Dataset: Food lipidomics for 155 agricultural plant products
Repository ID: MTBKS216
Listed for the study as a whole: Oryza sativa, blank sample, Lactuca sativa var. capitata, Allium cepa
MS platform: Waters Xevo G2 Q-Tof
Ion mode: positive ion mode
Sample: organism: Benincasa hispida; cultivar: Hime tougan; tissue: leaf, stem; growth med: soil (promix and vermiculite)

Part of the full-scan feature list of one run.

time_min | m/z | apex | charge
8.61 | 836.7722 | 1.1e3 | -
8.61 | 756.5552 | 5.1e2 | -
8.63 | 834.7084 | 1.8e3 | -
8.63 | 929.8287 | 1.6e3 | -
8.63 | 705.7216 | 1.2e3 | -
8.63 | 905.7815 | 1.1e3 | -
8.63 | 688.4950 | 1.1e3 | -
8.63 | 712.4870 | 7.3e2 | -
8.63 | 898.7643 | 7.0e2 | -
8.63 | 912.8104 | 4.1e2 | -
8.64 | 437.4670 | 1.4e3 | -
8.64 | 831.7250 | 1.3e3 | -
8.64 | 914.8125 | 1.1e3 | -
8.64 | 836.7833 | 1.1e3 | -
8.64 | 128.1078 | 8.4e2 | -
8.64 | 673.5863 | 6.9e2 | -
8.64 | 743.7333 | 5.2e2 | -
8.64 | 727.6731 | 5.1e2 | -
8.64 | 974.8444 | 4.8e2 | -
8.64 | 739.7684 | 4.3e2 | -
8.64 | 427.3756 | 4.3e2 | -
8.64 | 825.7768 | 3.9e2 | -
8.64 | 864.7877 | 3.8e2 | -
8.66 | 906.7663 | 1.4e3 | -
8.66 | 970.8417 | 1.1e3 | -
8.66 | 766.7924 | 1.0e3 | -
8.66 | 1016.8973 | 9.7e2 | -
8.66 | 930.8604 | 8.9e2 | -
8.66 | 836.7408 | 8.8e2 | -
8.66 | 465.5055 | 7.6e2 | -
8.66 | 1030.8943 | 7.1e2 | -
8.66 | 710.4694 | 5.4e2 | 1
8.68 | 1016.8830 | 1.4e3 | -
8.68 | 994.8644 | 1.3e3 | -
8.68 | 971.8474 | 1.2e3 | 1
8.68 | 691.6082 | 8.7e2 | -
8.68 | 673.5959 | 7.2e2 | -
8.68 | 710.6809 | 6.7e2 | -
8.68 | 808.7979 | 5.8e2 | -
8.68 | 395.3630 | 5.4e2 | -
8.68 | 873.5836 | 4.9e2 | -
8.68 | 691.5203 | 4.1e2 | -
8.68 | 713.4880 | 3.6e2 | -
8.69 | 837.7727 | 8.5e2 | -
8.69 | 756.5636 | 3.4e2 | -
8.70 | 183.1503 | 7.7e2 | -
8.70 | 758.5738 | 6.1e2 | -
8.70 | 1017.9017 | 5.8e2 | -
8.70 | 971.8659 | 5.4e2 | 1
8.70 | 724.7388 | 5.1e2 | -
8.70 | 982.8753 | 4.6e2 | -
8.70 | 956.8615 | 3.9e2 | -
8.71 | 904.8140 | 8.4e2 | -
8.71 | 921.7161 | 6.5e2 | -
8.71 | 800.7413 | 6.1e2 | -
8.71 | 757.5555 | 3.5e2 | -
8.72 | 538.4379 | 5.7e2 | -
8.72 | 1016.8547 | 5.2e2 | -
8.72 | 691.4833 | 3.2e2 | -
8.73 | 188.9581 | 9.7e2 | -
8.73 | 894.5453 | 6.4e2 | -
8.73 | 1030.9125 | 5.4e2 | -
8.74 | 968.8695 | 8.2e2 | -
8.74 | 129.1032 | 5.1e2 | -
8.74 | 970.9156 | 4.5e2 | -
8.75 | 968.8534 | 6.6e2 | -
8.75 | 756.5525 | 5.6e2 | -
8.75 | 842.7466 | 4.4e2 | -
8.76 | 779.7729 | 5.0e2 | -
8.77 | 970.8590 | 1.0e3 | -
8.77 | 199.1643 | 8.7e2 | -
8.77 | 732.6485 | 6.1e2 | -
8.77 | 1061.8905 | 5.6e2 | -
8.77 | 867.8014 | 4.9e2 | -
8.77 | 890.7806 | 3.3e2 | -
8.77 | 888.7927 | 1.6e3 | -
8.77 | 279.1540 | 7.4e2 | -
8.77 | 969.8665 | 4.9e2 | -
8.77 | 207.1594 | 4.8e2 | -
8.77 | 866.7802 | 4.6e2 | -
8.77 | 795.5008 | 4.1e2 | -
8.77 | 1023.8709 | 3.5e2 | -
8.77 | 793.5103 | 3.4e2 | -
8.78 | 537.4383 | 1.1e3 | -
8.78 | 714.5134 | 8.6e2 | -
8.78 | 1061.9144 | 4.5e2 | -
8.78 | 746.6841 | 9.9e2 | 1
8.78 | 747.6153 | 5.4e2 | -
8.78 | 968.8184 | 4.3e2 | -
8.78 | 784.5691 | 4.0e2 | -
8.79 | 1021.8758 | 1.8e3 | -
8.79 | 171.1497 | 8.9e2 | -
8.79 | 746.6408 | 7.7e2 | -
8.79 | 950.8265 | 7.2e2 | -
8.79 | 1062.9136 | 6.2e2 | -
8.79 | 155.1180 | 4.8e2 | -
8.79 | 693.7178 | 4.4e2 | -
8.79 | 721.7196 | 1.6e3 | 1
8.79 | 688.4863 | 9.6e2 | -
8.79 | 966.7977 | 7.1e2 | -
